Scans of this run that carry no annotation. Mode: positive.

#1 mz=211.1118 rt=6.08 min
64.0815 | 2
119.9573 | 2
137.0595 | 3
155.0851 | 2
167.0851 | 1
168.0931 | 3
169.1008 | 1
181.0647 | 7
183.1169 | 4
193.1011 | 4
195.0802 | 5
196.0881 | 22
197.0918 | 3
211.1116 | 100

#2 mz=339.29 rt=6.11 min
55.0550 | 49
57.0343 | 37
57.0706 | 40
67.0549 | 38
69.0706 | 100
81.0705 | 59
83.0861 | 78
93.0704 | 24
95.0860 | 70
97.1017 | 53
109.1016 | 36
121.1015 | 34
135.1170 | 27
191.0011 | 40

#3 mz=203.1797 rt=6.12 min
69.0704 | 12
81.0703 | 38
93.0702 | 13
95.0858 | 58
105.0701 | 41
107.0857 | 30
109.1013 | 55
119.0856 | 54
121.1012 | 22
123.1169 | 12
133.1011 | 47
147.1166 | 90
161.1323 | 28
203.1792 | 100

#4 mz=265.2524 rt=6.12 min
55.0549 | 43
57.0705 | 41
67.0548 | 57
69.0704 | 100
81.0703 | 92
83.0860 | 92
93.0702 | 41
95.0858 | 93
97.0651 | 30
97.1015 | 74
107.0857 | 39
109.1014 | 53
121.1013 | 97
135.1167 | 70

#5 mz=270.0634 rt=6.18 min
116.9847 | 80
131.0003 | 39
134.9950 | 8
143.0001 | 24
145.0158 | 8
158.9950 | 82
161.0107 | 16
173.0107 | 39
174.9900 | 42
177.0055 | 11
189.0054 | 13
247.0474 | 100
248.0501 | 9
265.0578 | 21

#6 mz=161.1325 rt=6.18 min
55.0549 | 3
69.0705 | 5
78.9311 | 4
81.0704 | 3
91.0546 | 5
93.0703 | 2
105.0702 | 48
106.0733 | 2
119.0857 | 60
119.9573 | 10
120.0889 | 5
133.1012 | 19
159.1169 | 2
161.1324 | 100

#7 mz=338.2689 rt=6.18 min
67.0549 | 23
69.0704 | 26
81.0704 | 36
93.0703 | 15
95.0859 | 30
109.1015 | 15
121.1013 | 25
128.1434 | 20
139.1117 | 31
261.2211 | 19
278.2477 | 29
296.2582 | 100
310.2740 | 33
338.2685 | 20

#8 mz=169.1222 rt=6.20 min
55.0550 | 17
57.0706 | 19
67.0548 | 18
68.9977 | 17
69.0705 | 8
71.0133 | 82
71.0497 | 7
81.0704 | 27
99.0444 | 20
113.0599 | 36
117.9597 | 19
119.9573 | 11
127.0754 | 9
169.1222 | 100

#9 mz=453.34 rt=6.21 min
81.0704 | 59
95.0859 | 100
107.0857 | 88
109.1014 | 98
119.0856 | 81
121.1013 | 98
123.1168 | 55
133.1012 | 69
135.0805 | 59
135.1166 | 71
147.1168 | 62
159.1166 | 82
173.1322 | 51
453.3387 | 65

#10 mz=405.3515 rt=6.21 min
81.0704 | 51
95.0859 | 96
107.0858 | 57
109.1014 | 79
121.1013 | 71
123.1170 | 47
133.1012 | 49
135.1168 | 50
159.1168 | 48
175.1480 | 50
187.1480 | 67
189.1637 | 46
201.1637 | 85
405.3515 | 100

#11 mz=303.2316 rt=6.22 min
95.0859 | 23
107.0857 | 27
111.0806 | 19
121.1012 | 19
125.0961 | 100
135.1167 | 19
147.1166 | 30
159.1168 | 20
185.1322 | 20
199.1480 | 19
201.1272 | 19
271.2053 | 66
288.0616 | 21
303.2315 | 30

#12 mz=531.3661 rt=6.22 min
95.0860 | 6
111.0418 | 4
126.0650 | 4
193.1199 | 7
194.1277 | 12
263.1613 | 56
331.2241 | 68
332.2284 | 13
333.1162 | 9
399.2866 | 100
400.2877 | 18
415.2800 | 8
499.3375 | 13
531.3679 | 46

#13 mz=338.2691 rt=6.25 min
60.0451 | 9
67.0548 | 11
69.0704 | 6
81.0704 | 17
95.0859 | 19
109.1015 | 8
121.1014 | 7
140.1069 | 14
142.1591 | 7
261.2210 | 13
278.2477 | 28
296.2582 | 100
297.2616 | 12
338.2693 | 9

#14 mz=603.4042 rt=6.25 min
81.0704 | 33
95.0859 | 57
107.0858 | 45
109.1014 | 56
121.1014 | 60
133.1013 | 35
135.1169 | 37
147.1168 | 31
149.1326 | 31
163.0388 | 100
175.1480 | 46
189.1639 | 40
203.1796 | 35
441.2824 | 53

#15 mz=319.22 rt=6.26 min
118.0415 | 4
153.9925 | 2
154.9995 | 2
182.9951 | 6
192.9790 | 11
210.9900 | 100
211.9939 | 7
224.9696 | 4
229.0001 | 2
234.0063 | 10
242.1978 | 3
319.2238 | 17

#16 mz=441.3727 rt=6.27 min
81.0703 | 56
95.0859 | 70
107.0858 | 61
109.1014 | 50
121.1012 | 54
123.1169 | 100
133.1011 | 43
135.1168 | 86
145.1011 | 38
147.1168 | 44
149.1323 | 41
159.1166 | 36
187.1480 | 43
227.1791 | 61

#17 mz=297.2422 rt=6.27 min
57.0342 | 8
57.0706 | 17
67.0548 | 14
69.0704 | 8
71.0860 | 18
81.0703 | 29
83.0860 | 8
95.0858 | 30
109.1014 | 14
121.1014 | 9
141.1271 | 8
169.1587 | 20
183.1378 | 100
184.1410 | 8

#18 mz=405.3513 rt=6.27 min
81.0704 | 66
95.0859 | 88
107.0859 | 54
109.1015 | 64
121.1014 | 57
123.1170 | 45
133.1013 | 40
135.1169 | 48
147.1169 | 47
161.1326 | 42
187.1480 | 41
201.1639 | 68
203.1792 | 41
405.3519 | 100

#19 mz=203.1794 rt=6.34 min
81.0703 | 25
84.9601 | 15
93.0702 | 13
95.0859 | 58
105.0701 | 28
107.0858 | 34
109.1014 | 39
119.0856 | 33
121.1012 | 26
133.1012 | 37
147.1167 | 68
161.1324 | 25
175.1480 | 11
203.1793 | 100

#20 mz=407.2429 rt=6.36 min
69.0704 | 9
81.0703 | 11
83.0859 | 7
95.0858 | 11
97.1015 | 5
109.1014 | 7
137.0597 | 5
153.0545 | 6
165.0546 | 9
291.2313 | 7
301.2161 | 5
319.2264 | 100
320.2298 | 13
337.2367 | 7

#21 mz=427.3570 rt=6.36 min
81.0703 | 60
85.0653 | 61
95.0859 | 91
107.0858 | 55
109.1014 | 47
121.1013 | 58
123.1169 | 100
147.1168 | 49
159.1167 | 45
187.1480 | 44
213.1636 | 54
215.1792 | 52
231.1742 | 45
243.2106 | 64

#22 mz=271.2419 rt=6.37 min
81.0703 | 28
95.0858 | 49
107.0858 | 25
109.1014 | 45
121.1012 | 27
135.1167 | 26
147.1167 | 24
149.1323 | 35
161.1323 | 38
163.1480 | 26
175.1479 | 36
201.1635 | 27
215.1792 | 26
271.2416 | 100

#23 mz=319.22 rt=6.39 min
57.0705 | 3
69.0704 | 3
81.0703 | 3
95.0859 | 4
107.0857 | 3
118.0414 | 3
182.9946 | 7
192.9790 | 8
210.9899 | 100
211.9935 | 6
224.9689 | 5
228.9999 | 6
234.0057 | 12
319.2234 | 14

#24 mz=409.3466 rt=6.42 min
81.0704 | 59
85.0653 | 61
95.0859 | 100
107.0859 | 67
109.1015 | 70
121.1013 | 74
123.1169 | 48
135.1169 | 65
145.1012 | 51
147.1169 | 57
149.1325 | 48
161.1324 | 56
187.1482 | 52
201.1638 | 49

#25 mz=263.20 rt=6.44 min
67.0548 | 73
79.0547 | 47
81.0704 | 79
93.0703 | 100
95.0859 | 83
107.0858 | 67
109.1015 | 88
119.0857 | 44
121.1014 | 77
133.1012 | 44
135.1169 | 92
147.1169 | 42
149.1323 | 37
263.2005 | 39

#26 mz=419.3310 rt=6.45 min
95.0859 | 76
107.0859 | 63
109.1015 | 62
119.0857 | 61
121.1014 | 61
133.1013 | 57
145.1012 | 57
147.1169 | 49
159.1169 | 58
173.1324 | 50
187.1480 | 50
199.1479 | 53
201.1640 | 52
419.3309 | 100

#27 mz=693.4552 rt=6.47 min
81.0316 | 6
121.0624 | 11
151.0729 | 8
219.1355 | 6
249.1825 | 18
250.1901 | 63
270.1071 | 100
271.1143 | 29
347.2556 | 23
369.1883 | 20
445.3284 | 49
446.3323 | 7
467.2610 | 17
693.4545 | 73

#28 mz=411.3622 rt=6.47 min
69.0704 | 17
81.0704 | 72
95.0859 | 100
107.0858 | 24
109.1014 | 46
119.0855 | 18
121.1013 | 26
123.1169 | 26
133.1012 | 17
135.1168 | 24
137.1325 | 85
147.1170 | 19
149.1325 | 19
161.1321 | 16

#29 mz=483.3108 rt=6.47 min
81.0704 | 37
95.0859 | 85
107.0859 | 32
109.1015 | 34
119.0857 | 36
121.1013 | 26
133.1012 | 29
147.1168 | 28
173.0961 | 23
189.1638 | 53
235.1326 | 35
247.1329 | 56
437.3051 | 56
483.3095 | 100

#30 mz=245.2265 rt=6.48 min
81.0703 | 68
95.0858 | 100
107.0857 | 58
109.1014 | 65
121.1013 | 61
123.1169 | 41
133.1011 | 40
135.1168 | 85
149.1324 | 97
161.1324 | 53
163.1480 | 49
175.1480 | 51
189.1637 | 51
245.2261 | 88

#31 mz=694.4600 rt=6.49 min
121.0625 | 11
151.0729 | 9
249.1824 | 25
250.1900 | 49
251.1935 | 15
270.1071 | 100
271.1125 | 39
347.2552 | 20
348.2587 | 10
369.1888 | 17
445.3282 | 37
446.3319 | 20
467.2614 | 17
694.4586 | 49

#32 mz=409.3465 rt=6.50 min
81.0704 | 59
85.0652 | 47
95.0859 | 100
107.0857 | 66
109.1014 | 82
119.0856 | 55
121.1013 | 79
133.1010 | 52
135.1167 | 59
145.1011 | 47
147.1168 | 57
161.1324 | 56
187.1480 | 48
201.1635 | 46

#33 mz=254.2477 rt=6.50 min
57.0706 | 55
69.0704 | 82
71.0861 | 32
81.0703 | 39
83.0860 | 100
95.0859 | 38
97.0652 | 23
97.1015 | 70
100.0760 | 29
109.1014 | 30
114.0916 | 28
121.1013 | 27
135.1168 | 33
149.1324 | 23

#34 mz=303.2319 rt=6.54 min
93.0702 | 14
95.0859 | 16
107.0859 | 22
109.1015 | 14
111.0807 | 19
125.0962 | 100
135.1170 | 17
147.1168 | 25
159.1167 | 18
185.1324 | 21
199.1479 | 18
201.1273 | 21
271.2054 | 77
303.2314 | 44

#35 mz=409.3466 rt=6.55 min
85.0652 | 61
95.0859 | 100
107.0858 | 55
109.1014 | 69
121.1013 | 76
123.1170 | 52
133.1012 | 50
135.1169 | 59
145.1011 | 50
147.1168 | 52
161.1324 | 55
187.1480 | 56
201.1635 | 56
203.1793 | 52

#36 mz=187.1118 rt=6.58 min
79.0548 | 4
88.0220 | 4
119.9753 | 4
131.0856 | 13
141.0699 | 3
145.0648 | 7
145.1012 | 8
158.0726 | 22
159.0804 | 43
159.1167 | 18
160.0839 | 3
169.1010 | 6
172.0882 | 30
187.1117 | 100

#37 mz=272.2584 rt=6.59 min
55.0549 | 38
57.0706 | 56
69.0705 | 100
71.0861 | 36
81.0704 | 26
83.0860 | 83
95.0859 | 24
97.1016 | 64
100.0760 | 18
107.0857 | 18
109.1016 | 20
111.1170 | 17
121.1013 | 19
135.1169 | 19

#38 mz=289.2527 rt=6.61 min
81.0704 | 12
93.0704 | 5
95.0860 | 10
107.0859 | 14
109.1015 | 13
121.1014 | 8
123.1170 | 17
135.1169 | 6
149.1325 | 27
161.1322 | 4
163.1481 | 100
164.1517 | 9
175.1482 | 5
289.2523 | 5

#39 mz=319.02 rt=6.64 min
81.0705 | 2
89.0600 | 3
95.0861 | 2
118.0414 | 4
135.0441 | 3
154.9997 | 2
182.9950 | 7
192.9789 | 10
210.9899 | 100
211.9929 | 6
224.9691 | 6
229.0004 | 7
234.0059 | 13

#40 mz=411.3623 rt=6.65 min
81.0704 | 56
95.0859 | 100
107.0859 | 49
109.1015 | 64
121.1014 | 58
123.1171 | 36
133.1013 | 39
135.1169 | 50
147.1169 | 39
149.1325 | 38
161.1324 | 38
163.1482 | 32
189.1640 | 35
203.1795 | 40

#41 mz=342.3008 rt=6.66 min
57.0706 | 78
69.0705 | 54
71.0861 | 50
81.0704 | 87
83.0859 | 44
93.0702 | 81
95.0859 | 100
97.1015 | 43
107.0858 | 85
109.1014 | 54
121.1013 | 80
135.1169 | 56
139.0755 | 92
240.2317 | 47

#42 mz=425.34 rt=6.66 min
69.0705 | 34
81.0703 | 67
95.0859 | 100
107.0857 | 47
109.1014 | 65
119.0856 | 33
121.1013 | 55
123.1168 | 40
133.1012 | 50
135.1168 | 42
137.1324 | 70
147.1168 | 35
149.1325 | 31
175.1483 | 28

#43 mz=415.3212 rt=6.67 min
81.0704 | 55
95.0859 | 100
107.0858 | 59
109.1013 | 69
119.0857 | 49
121.1013 | 72
133.1014 | 55
135.1168 | 71
147.1169 | 54
149.1325 | 55
159.1169 | 56
173.1325 | 64
177.1274 | 53
191.1428 | 80

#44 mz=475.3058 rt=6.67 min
57.0705 | 44
69.0703 | 26
71.0861 | 30
81.0704 | 38
93.0703 | 49
95.0858 | 49
107.0857 | 100
109.1014 | 35
121.0649 | 42
121.1013 | 81
123.0081 | 29
239.1063 | 37
275.2730 | 27
369.2780 | 41

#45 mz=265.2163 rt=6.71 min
67.0549 | 53
69.0705 | 36
79.0548 | 21
81.0704 | 65
93.0704 | 100
95.0860 | 57
107.0859 | 75
109.1015 | 24
121.1015 | 55
131.0857 | 21
135.0806 | 35
135.1170 | 25
149.0961 | 36
205.1952 | 42

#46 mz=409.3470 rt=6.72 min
81.0704 | 61
95.0859 | 100
107.0858 | 52
109.1014 | 60
119.0856 | 41
121.1013 | 58
135.1169 | 43
147.1168 | 44
149.1324 | 55
161.1324 | 39
163.1481 | 54
175.1479 | 37
187.1479 | 36
409.3463 | 39

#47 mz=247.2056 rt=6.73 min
93.0703 | 40
95.0859 | 46
107.0859 | 48
119.0856 | 40
121.1013 | 42
131.0856 | 49
133.1012 | 59
145.1011 | 48
149.0960 | 55
159.1167 | 51
173.1323 | 45
201.1637 | 84
229.1949 | 91
247.2054 | 100

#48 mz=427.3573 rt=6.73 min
69.0705 | 19
81.0704 | 58
95.0859 | 100
107.0858 | 41
109.1014 | 46
119.0856 | 36
121.1013 | 32
123.1170 | 24
133.1012 | 25
147.1168 | 23
161.1324 | 32
175.1481 | 36
189.1637 | 38
203.1793 | 21

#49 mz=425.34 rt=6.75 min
81.0704 | 64
85.0652 | 62
95.0859 | 85
107.0858 | 73
109.1014 | 83
119.0857 | 53
121.1013 | 82
133.1012 | 100
135.1167 | 70
145.1011 | 49
147.1168 | 52
161.1324 | 65
187.1480 | 57
201.1636 | 53

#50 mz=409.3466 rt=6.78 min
81.0704 | 53
85.0653 | 41
95.0860 | 100
107.0859 | 54
109.1015 | 63
119.0857 | 41
121.1014 | 60
123.1170 | 43
133.1012 | 40
135.1169 | 45
145.1012 | 35
147.1169 | 40
161.1326 | 46
187.1482 | 38

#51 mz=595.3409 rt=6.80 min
480.2166 | 23
481.2175 | 4
494.2345 | 6
495.2402 | 41
496.2474 | 24
497.2529 | 5
511.2714 | 81
512.2742 | 17
513.2527 | 5
513.2864 | 7
529.2823 | 100
530.2857 | 19
531.2981 | 46
532.3014 | 9

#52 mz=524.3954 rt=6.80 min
67.0549 | 60
69.0705 | 39
81.0705 | 84
91.0548 | 34
93.0703 | 100
95.0861 | 60
104.1076 | 34
105.0705 | 48
107.0860 | 68
109.1016 | 76
119.0859 | 41
133.1015 | 36
135.1174 | 29
184.0736 | 36

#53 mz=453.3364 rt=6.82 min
81.0705 | 37
95.0861 | 61
105.0702 | 31
107.0859 | 46
109.1016 | 54
119.0859 | 51
121.1015 | 41
133.1012 | 31
135.1170 | 57
147.1170 | 41
149.1327 | 31
175.1482 | 80
189.1639 | 100
203.1432 | 44

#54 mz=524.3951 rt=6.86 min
55.0550 | 44
67.0549 | 75
69.0706 | 62
79.0547 | 45
81.0704 | 100
91.0546 | 45
93.0703 | 92
95.0859 | 78
105.0702 | 77
107.0858 | 77
109.1014 | 83
119.0859 | 37
121.1014 | 43
133.1016 | 38

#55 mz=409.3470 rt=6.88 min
69.0704 | 36
81.0704 | 62
95.0859 | 100
107.0858 | 61
109.1014 | 69
119.0857 | 40
121.1013 | 63
123.1170 | 40
133.1012 | 41
135.1168 | 52
147.1168 | 48
149.1324 | 37
161.1324 | 39
203.1792 | 35

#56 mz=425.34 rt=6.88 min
81.0703 | 65
95.0858 | 100
107.0857 | 53
109.1014 | 73
119.0855 | 31
121.1013 | 69
123.1169 | 70
133.1012 | 38
135.1168 | 70
137.1324 | 31
147.1168 | 34
149.1324 | 52
161.1323 | 36
229.1948 | 32

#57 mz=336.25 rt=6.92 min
140.9845 | 25
157.0157 | 66
159.0112 | 48
169.0160 | 30
170.9953 | 31
171.0112 | 26
172.9908 | 33
174.9901 | 87
176.9853 | 55
185.0108 | 45
187.0058 | 37
189.0058 | 100
191.0009 | 93
227.0381 | 33

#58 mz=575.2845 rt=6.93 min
81.0704 | 2
95.0859 | 1
107.0857 | 1
142.9385 | 3
239.0870 | 2
265.1026 | 2
455.3342 | 32
456.3368 | 6
471.3299 | 1
495.3275 | 9
496.3262 | 2
575.2819 | 100

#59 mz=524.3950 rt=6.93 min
55.0550 | 34
67.0549 | 54
69.0705 | 49
79.0548 | 41
81.0704 | 100
91.0547 | 38
93.0704 | 98
95.0859 | 75
105.0701 | 62
107.0859 | 78
109.1014 | 71
119.0858 | 48
121.1014 | 36
135.1168 | 38

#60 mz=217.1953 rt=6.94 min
81.0705 | 27
95.0860 | 41
105.0703 | 21
107.0860 | 31
109.1016 | 42
119.0858 | 21
121.1015 | 44
123.1171 | 19
133.1013 | 26
135.1170 | 38
147.1169 | 42
161.1326 | 51
175.1483 | 19
217.1952 | 100

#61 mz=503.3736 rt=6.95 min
81.0704 | 32
95.0860 | 100
107.0860 | 31
109.1015 | 46
119.0857 | 16
121.1014 | 44
123.1171 | 23
135.1170 | 15
149.1326 | 16
161.1326 | 19
175.1480 | 30
187.1483 | 20
189.1638 | 45
457.3681 | 17

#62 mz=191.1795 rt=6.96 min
55.0549 | 5
69.0705 | 24
81.0704 | 11
83.0861 | 13
93.0703 | 19
95.0860 | 61
97.1016 | 10
107.0858 | 34
109.1015 | 32
121.1014 | 67
123.1171 | 5
135.1169 | 57
149.1326 | 16
191.1794 | 100

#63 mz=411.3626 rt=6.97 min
81.0705 | 48
95.0860 | 93
107.0859 | 63
109.1016 | 55
119.0858 | 27
121.1014 | 55
135.1170 | 38
149.1326 | 61
161.1325 | 31
163.1482 | 100
175.1483 | 32
177.1639 | 44
189.1640 | 53
203.1796 | 43

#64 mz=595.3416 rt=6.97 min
261.0789 | 12
262.0857 | 26
280.0959 | 16
281.1041 | 11
294.0760 | 53
449.2351 | 29
450.2415 | 19
451.2512 | 25
465.2667 | 61
467.2828 | 100
468.2850 | 21
491.2592 | 16
511.2725 | 15
531.2988 | 34

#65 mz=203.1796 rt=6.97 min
69.0706 | 10
81.0705 | 16
93.0703 | 8
95.0860 | 42
105.0703 | 27
107.0859 | 24
109.1016 | 29
119.0858 | 41
121.1015 | 14
133.1013 | 61
147.1169 | 61
161.1326 | 31
175.1484 | 11
203.1796 | 100

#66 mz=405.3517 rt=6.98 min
81.0704 | 59
95.0859 | 100
107.0858 | 69
109.1015 | 71
119.0857 | 57
121.1013 | 71
123.1169 | 51
133.1012 | 50
135.1168 | 55
147.1167 | 50
159.1167 | 52
175.1481 | 50
201.1637 | 82
405.3517 | 57

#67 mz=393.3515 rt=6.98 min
81.0704 | 61
95.0859 | 100
107.0858 | 44
109.1014 | 61
119.0857 | 40
121.1013 | 39
123.1169 | 39
133.1012 | 32
137.1324 | 34
149.1324 | 41
159.1167 | 55
163.1480 | 32
187.1481 | 35
393.3513 | 35

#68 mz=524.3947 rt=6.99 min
55.0550 | 28
67.0549 | 55
69.0706 | 52
79.0547 | 42
81.0705 | 100
91.0547 | 45
93.0704 | 87
95.0860 | 70
105.0703 | 61
107.0860 | 94
109.1016 | 69
119.0859 | 48
121.1014 | 39
135.1170 | 30

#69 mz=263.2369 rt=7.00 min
67.0548 | 61
69.0704 | 27
81.0704 | 94
83.0860 | 22
93.0703 | 25
95.0859 | 100
107.0858 | 25
109.1015 | 64
121.1014 | 25
123.1170 | 26
133.1012 | 25
135.1168 | 19
245.2260 | 22
263.2366 | 21

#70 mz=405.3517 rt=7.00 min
81.0704 | 60
95.0859 | 100
107.0859 | 63
109.1014 | 69
119.0857 | 51
121.1013 | 66
123.1170 | 45
133.1012 | 50
135.1169 | 51
137.1325 | 41
147.1168 | 41
159.1167 | 42
161.1324 | 44
201.1638 | 61

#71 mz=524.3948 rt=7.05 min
55.0549 | 39
67.0548 | 58
69.0704 | 54
79.0546 | 45
81.0704 | 100
91.0546 | 43
93.0703 | 81
95.0859 | 72
105.0703 | 52
107.0857 | 66
109.1017 | 35
119.0856 | 42
121.1012 | 33
133.1015 | 30

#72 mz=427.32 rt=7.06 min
81.0705 | 100
93.0704 | 37
95.0860 | 70
107.0859 | 53
109.1016 | 52
121.1014 | 81
123.1171 | 32
133.1013 | 46
135.1169 | 45
147.1170 | 30
149.1328 | 30
161.1326 | 39
163.1481 | 33
175.1483 | 42

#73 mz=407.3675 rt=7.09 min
81.0703 | 57
95.0859 | 100
107.0858 | 53
109.1014 | 74
119.0856 | 35
121.1013 | 63
123.1168 | 52
133.1010 | 37
135.1168 | 48
137.1325 | 33
147.1168 | 38
149.1324 | 37
161.1322 | 37
203.1792 | 35

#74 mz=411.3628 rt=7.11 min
81.0704 | 55
95.0859 | 100
107.0859 | 56
109.1015 | 70
119.0858 | 34
121.1014 | 67
123.1170 | 42
135.1169 | 52
147.1169 | 34
149.1325 | 38
161.1325 | 37
163.1481 | 46
175.1481 | 35
327.0781 | 46

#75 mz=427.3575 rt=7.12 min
69.0705 | 24
81.0704 | 57
95.0860 | 100
107.0859 | 41
109.1015 | 53
119.0858 | 40
121.1014 | 38
123.1171 | 27
133.1013 | 27
135.1169 | 22
147.1169 | 25
161.1326 | 33
175.1482 | 36
189.1639 | 40

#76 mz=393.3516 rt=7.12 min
81.0704 | 64
95.0859 | 100
107.0858 | 38
109.1015 | 59
121.1013 | 42
123.1170 | 38
133.1013 | 28
135.1169 | 34
137.1325 | 57
147.1167 | 28
149.1324 | 34
175.1481 | 31
187.1481 | 32
393.3513 | 35

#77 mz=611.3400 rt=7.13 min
116.9721 | 18
189.0059 | 4
199.0269 | 5
217.0371 | 5
435.1824 | 5
465.2316 | 3
479.1717 | 5
493.2338 | 3
495.2035 | 10
509.2189 | 4
511.2350 | 100
512.2388 | 18
513.2521 | 15
587.3230 | 5

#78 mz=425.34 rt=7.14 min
81.0704 | 50
95.0860 | 100
107.0859 | 57
109.1015 | 73
119.0858 | 39
121.1014 | 68
123.1170 | 69
133.1013 | 52
135.1169 | 73
147.1169 | 43
149.1325 | 61
161.1325 | 38
175.1482 | 43
229.1950 | 35

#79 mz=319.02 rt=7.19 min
57.0705 | 2
89.0602 | 2
95.0860 | 3
118.0415 | 3
135.0440 | 3
155.0001 | 3
180.9797 | 3
182.9950 | 7
192.9792 | 11
210.9900 | 100
211.9938 | 6
224.9697 | 5
229.0008 | 6
234.0060 | 11

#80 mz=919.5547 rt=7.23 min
181.0108 | 7
206.9901 | 22
225.0006 | 25
443.2773 | 4
471.2719 | 100
472.2751 | 16

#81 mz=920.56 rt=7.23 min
181.0108 | 9
206.9900 | 22
207.9935 | 2
225.0005 | 35
226.0041 | 4
443.2769 | 4
471.2719 | 100
472.2751 | 43
473.2771 | 5

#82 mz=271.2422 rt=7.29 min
81.0705 | 58
95.0860 | 77
107.0859 | 66
109.1016 | 53
119.0857 | 50
121.1013 | 57
123.1170 | 75
133.1013 | 67
135.1170 | 90
147.1169 | 55
173.1326 | 50
187.1482 | 79
215.1796 | 72
271.2419 | 100

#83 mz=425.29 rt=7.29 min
81.0705 | 66
95.0860 | 100
107.0859 | 48
109.1015 | 78
121.1014 | 52
123.1171 | 65
133.1013 | 29
135.1169 | 52
137.1326 | 42
147.1167 | 34
149.1326 | 39
161.1325 | 32
191.1795 | 34
425.2883 | 37

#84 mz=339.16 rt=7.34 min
159.0111 | 21
167.0159 | 15
169.0320 | 18
171.0112 | 20
172.9906 | 31
173.0268 | 17
176.9853 | 55
185.0270 | 16
187.0060 | 39
189.0056 | 18
191.0011 | 100
201.0214 | 19
205.0166 | 24
227.0374 | 18

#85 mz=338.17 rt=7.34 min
131.0004 | 19
157.0160 | 21
167.0366 | 18
169.0161 | 23
170.9954 | 28
171.0314 | 16
174.9902 | 56
176.9855 | 21
185.0110 | 38
187.0066 | 18
189.0058 | 100
191.0010 | 43
199.0266 | 17
203.0217 | 23

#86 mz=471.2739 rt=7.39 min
69.0708 | 4
81.0708 | 5
95.0865 | 7
105.0707 | 4
107.0863 | 7
109.1014 | 5
121.1014 | 7
181.0110 | 36
187.1479 | 4
203.1808 | 5
206.9909 | 100
225.0016 | 69
443.2829 | 4
471.2745 | 69

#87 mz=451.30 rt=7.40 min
55.0552 | 9
57.0709 | 11
69.0708 | 20
71.0865 | 7
81.0708 | 13
83.0864 | 15
95.0864 | 16
96.0897 | 7
97.1020 | 13
109.1020 | 11
165.0554 | 9
361.2751 | 17
362.2787 | 100
363.2815 | 28

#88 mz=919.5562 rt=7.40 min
181.0110 | 7
206.9904 | 26
225.0011 | 21
443.2772 | 4
471.2727 | 100
472.2762 | 16

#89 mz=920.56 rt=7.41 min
181.0107 | 9
206.9898 | 34
207.9935 | 3
225.0005 | 27
226.0034 | 3
443.2745 | 4
471.2715 | 100
472.2747 | 47
473.2759 | 4

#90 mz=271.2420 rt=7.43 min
81.0704 | 42
95.0860 | 75
109.1015 | 67
119.0857 | 33
121.1014 | 32
123.1170 | 32
133.1014 | 32
147.1168 | 37
149.1325 | 35
161.1324 | 56
175.1481 | 50
201.1638 | 40
215.1797 | 41
271.2420 | 100

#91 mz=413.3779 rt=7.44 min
57.0706 | 39
69.0705 | 64
81.0704 | 82
83.0860 | 40
95.0859 | 98
105.0702 | 47
107.0858 | 49
109.1015 | 62
133.1012 | 49
135.1168 | 41
147.1169 | 46
159.1168 | 100
161.1325 | 46
173.1325 | 45

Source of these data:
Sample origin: Euphorbiaceae
Mass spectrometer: Q-Exactive Plus
Study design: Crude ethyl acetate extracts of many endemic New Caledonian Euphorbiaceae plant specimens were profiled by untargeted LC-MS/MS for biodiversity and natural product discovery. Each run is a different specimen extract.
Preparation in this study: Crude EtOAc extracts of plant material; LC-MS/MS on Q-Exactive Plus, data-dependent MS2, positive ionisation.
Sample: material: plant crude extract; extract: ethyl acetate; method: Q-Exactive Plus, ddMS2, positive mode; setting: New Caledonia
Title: New Caledonian Euphorbiaceae part2
